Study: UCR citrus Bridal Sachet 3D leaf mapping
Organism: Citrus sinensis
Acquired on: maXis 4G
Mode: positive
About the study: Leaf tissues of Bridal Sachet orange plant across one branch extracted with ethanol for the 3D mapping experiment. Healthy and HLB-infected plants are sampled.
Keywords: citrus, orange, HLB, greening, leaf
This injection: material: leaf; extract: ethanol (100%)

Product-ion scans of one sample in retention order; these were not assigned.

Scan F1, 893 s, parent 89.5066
Major [40-100%]: 87.004. Minor [0-10%]: 78.000, 86.006.

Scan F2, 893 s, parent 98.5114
Major [40-100%]: 87.004, 96.009. Moderate [10-40%]: 86.004. Minor [0-10%]: 88.949, 97.000.

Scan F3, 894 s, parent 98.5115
Major [40-100%]: 87.003, 96.008. Minor [0-10%]: 77.997, 86.004, 88.004, 90.945, 95.010, 97.006.

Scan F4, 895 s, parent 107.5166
Major [40-100%]: 77.000, 86.002, 93.019, 95.010.

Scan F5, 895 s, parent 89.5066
Major [40-100%]: 87.003. Minor [0-10%]: 77.997, 86.006.

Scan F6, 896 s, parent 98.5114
Major [40-100%]: 87.003, 96.008. Moderate [10-40%]: 77.998. Minor [0-10%]: 77.000, 86.013, 87.097, 87.112, 88.005, 95.009, 95.030, 96.131, 97.007.

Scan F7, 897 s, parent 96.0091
Major [40-100%]: 87.003. Moderate [10-40%]: 77.998, 96.009. Minor [0-10%]: 86.004, 90.948.

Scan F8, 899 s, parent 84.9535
Major [40-100%]: 78.000, 78.719, 81.937, 83.082.
